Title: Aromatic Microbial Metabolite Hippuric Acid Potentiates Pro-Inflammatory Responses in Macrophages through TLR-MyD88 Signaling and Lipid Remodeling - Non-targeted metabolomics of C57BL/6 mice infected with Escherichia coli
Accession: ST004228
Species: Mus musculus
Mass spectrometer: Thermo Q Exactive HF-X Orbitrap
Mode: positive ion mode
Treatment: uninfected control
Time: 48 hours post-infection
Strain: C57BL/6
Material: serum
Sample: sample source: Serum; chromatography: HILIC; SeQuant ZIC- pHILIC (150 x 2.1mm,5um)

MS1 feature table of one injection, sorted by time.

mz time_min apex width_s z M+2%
90.0580 8.83 1.4e6 7 - -
72.0555 8.83 1.1e6 10 - -
304.2208 8.83 3.9e5 10 - -
458.1681 8.85 4.3e6 9 1 -
132.5193 8.85 3.0e6 9 - -
390.1058 8.85 1.1e6 9 - -
343.1649 8.87 1.5e6 16 - -
131.0819 8.87 1.1e6 12 - -
348.0961 8.87 4.3e5 11 - -
87.0790 8.89 1.9e6 9 - -
383.1164 8.89 1.8e6 9 - -
115.0505 8.89 1.4e6 12 - -
374.0924 8.89 1.3e6 8 - -
244.0796 8.89 1.0e6 13 - -
457.1715 8.89 9.9e5 11 - -
314.1469 8.89 8.5e5 10 - -
345.0786 8.89 7.2e5 15 - -
72.0810 8.89 5.4e5 11 - -
115.0699 8.89 5.0e5 15 - -
64.0161 8.89 4.5e5 8 - -
311.1242 8.91 4.8e6 8 1 -
391.1022 8.91 4.1e6 7 1 -
132.0838 8.91 3.2e6 6 - -
307.0266 8.91 2.1e6 7 - -
261.1447 8.91 1.3e6 8 - -
219.0270 8.91 1.1e6 11 - -
407.0762 8.91 9.4e5 8 - -
268.1030 8.91 8.4e5 6 - -
84.0446 8.93 5.4e6 4 - -
295.0963 8.93 1.3e6 4 - -
238.0925 8.93 1.1e6 8 - -
112.0231 8.93 8.8e5 4 - -
298.0765 8.93 8.7e5 4 - -
385.0038 8.93 8.6e5 4 - -
281.0303 8.93 7.7e5 8 - -
128.0710 8.93 6.7e5 38 - -
121.0692 8.93 4.4e5 8 - -
469.0797 8.93 4.4e5 4 - -
191.1030 8.95 5.3e6 7 - -
217.1300 8.95 3.6e6 8 - -
162.1128 8.95 2.3e6 15 - -
234.0775 8.95 1.6e6 10 - -
172.1165 8.95 9.2e5 13 - -
218.1504 8.95 7.8e5 7 - -
280.1627 8.95 7.4e5 7 - -
156.9910 8.95 5.5e5 8 - -
119.0899 8.95 5.0e5 36 - -
462.1473 8.95 4.4e5 6 - -
193.1340 8.95 3.9e5 4 - -
219.0980 8.96 5.7e6 9 1 -
189.1238 8.96 4.8e6 8 - -
288.0751 8.96 4.5e6 10 1 -
310.0570 8.96 7.3e5 7 - -
95.0606 8.96 4.4e5 7 - -
151.0969 8.98 2.9e6 71 - -
229.1299 8.98 8.9e5 11 - -
270.0646 8.98 6.3e5 10 - -
391.2845 8.98 3.7e5 9 - -
240.1427 8.98 3.4e5 8 - -
155.1070 8.98 3.4e5 4 - -
712.8315 9.02 2.0e6 13 2 -
111.0556 9.02 4.0e5 10 - -
108.0447 9.02 3.6e5 7 - -
434.1445 9.04 1.1e6 6 - -
147.0965 9.04 7.9e5 16 - -
112.0872 9.04 5.6e5 16 - -
358.1647 9.06 3.0e6 13 - -
130.0548 9.06 2.0e6 9 - -
130.0604 9.06 1.4e6 15 - -
294.1493 9.06 1.2e6 10 - -
185.0328 9.06 1.1e6 16 - -
146.5591 9.08 1.4e6 7 - -
148.0826 9.10 3.4e6 10 - -
112.0396 9.10 1.2e6 12 - -
351.0610 9.10 8.1e5 6 - -
193.9982 9.10 6.6e5 11 - -
225.1319 9.10 6.0e5 16 - -
73.0650 9.10 5.1e5 13 - -
131.0473 9.11 4.4e6 11 - -
147.0609 9.11 4.0e6 4 - -
147.0861 9.11 3.7e6 8 - -
147.0693 9.11 3.5e6 11 - -
147.5967 9.11 2.1e6 9 - -
190.0714 9.11 1.8e6 10 - -
56.0498 9.11 1.3e6 11 - -
662.3075 9.11 9.0e5 8 - -
129.6200 9.11 7.4e5 8 - -
161.0923 9.11 6.4e5 11 - -
107.0606 9.11 5.6e5 13 - -
349.0657 9.13 1.5e6 9 - -
225.1238 9.13 1.4e6 10 - -
244.0231 9.13 8.5e5 12 - -
130.4827 9.13 6.5e5 11 - -
185.1850 9.15 2.3e6 18 - -
80.0497 9.15 2.2e6 15 - -
130.0409 9.15 1.4e6 11 - -
315.1278 9.15 1.0e6 11 - -
130.0334 9.15 8.8e5 10 - -
146.0819 9.15 8.8e5 12 - -
315.1153 9.15 7.1e5 11 - -
